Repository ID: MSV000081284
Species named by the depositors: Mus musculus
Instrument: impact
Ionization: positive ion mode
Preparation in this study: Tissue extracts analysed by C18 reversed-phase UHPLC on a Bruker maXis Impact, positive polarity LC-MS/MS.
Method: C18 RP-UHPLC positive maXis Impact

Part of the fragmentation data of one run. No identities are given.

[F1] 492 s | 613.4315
peakList = [(95.0896,17),(127.1486,13),(133.0889,15),(317.1758,90),(318.1695,17),(427.3575,13),(431.1109,13),(561.2438,23),(609.9156,29),(610.4024,46),(611.4199,264),(611.8972,13),(613.4332,999)]

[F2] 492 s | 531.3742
peakList = [(95.0877,53),(101.0627,45),(137.0988,47),(233.1199,321),(321.2459,320),(322.2467,70),(331.1909,65),(362.6964,43),(493.3265,56),(528.4019,153),(529.2784,64),(529.3811,999),(529.6738,96)]

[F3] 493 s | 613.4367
peakList = [(184.0741,21),(227.1309,13),(269.1393,28),(317.1769,122),(318.1823,29),(427.3638,19),(561.2433,18),(609.9203,16),(610.3792,20),(610.4282,42),(610.9110,14),(611.2924,14),(611.4235,226),(611.9043,21),(613.4332,999)]

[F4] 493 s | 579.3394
peakList = [(152.9971,54),(180.9924,167),(187.1342,40),(219.0056,49),(235.0011,52),(244.9856,52),(262.9985,237),(263.9973,41),(291.0673,42),(319.0624,40),(384.2203,39),(449.2000,62),(483.3728,38),(546.3649,40),(576.4155,256),(576.8962,74),(577.3061,48),(577.4130,999)]

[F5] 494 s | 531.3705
peakList = [(155.1127,40),(233.1168,204),(234.1204,48),(321.2430,226),(322.2450,57),(362.1920,62),(528.3467,44),(528.4041,57),(529.3176,110),(529.3770,719),(531.3782,999)]

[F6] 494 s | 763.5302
peakList = [(184.0772,80),(226.9520,24),(760.5053,136),(761.0045,59),(761.3743,21),(761.5421,383),(763.5275,999)]

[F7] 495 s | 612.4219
peakList = [(117.0933,13),(143.0352,11),(175.1367,10),(179.0698,9),(186.1256,10),(189.0452,12),(245.1003,13),(269.1381,12),(315.1063,31),(317.1779,58),(318.1805,13),(609.3564,32),(609.4201,81),(609.8797,21),(609.9237,31),(610.3445,12),(610.4297,40),(612.4237,999)]

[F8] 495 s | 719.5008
peakList = [(184.0780,31),(393.2080,15),(393.2723,15),(418.2340,21),(716.4772,170),(716.9720,98),(717.3398,33),(717.5098,268),(717.9682,38),(719.5037,999)]

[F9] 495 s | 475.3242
peakList = [(81.0707,35),(133.1103,32),(251.0505,201),(307.1150,210),(308.1194,34),(362.2643,46),(363.1777,90),(472.3176,71),(472.3745,78),(473.3363,113),(475.3275,999)]

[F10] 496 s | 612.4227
peakList = [(117.0923,6),(179.0696,8),(191.1081,6),(195.1054,6),(209.0589,9),(259.0394,13),(269.1383,7),(283.2644,13),(315.0997,9),(317.1787,32),(609.3582,17),(609.4192,36),(609.8585,16),(609.9175,21),(610.3649,8),(610.4168,29),(610.8647,9),(612.4235,999)]

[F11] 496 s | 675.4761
peakList = [(184.0751,10),(284.2721,11),(349.1872,10),(375.1809,9),(672.4489,113),(672.8669,10),(672.9489,84),(673.3345,10),(673.4928,190),(673.9476,16),(675.4739,999)]

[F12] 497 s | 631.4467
peakList = [(265.1190,6),(283.2635,6),(333.1750,10),(333.2068,8),(335.2255,10),(337.2495,8),(353.2318,6),(589.3583,11),(616.4150,6),(628.4583,27),(629.4132,72),(629.4689,109),(631.4467,999)]
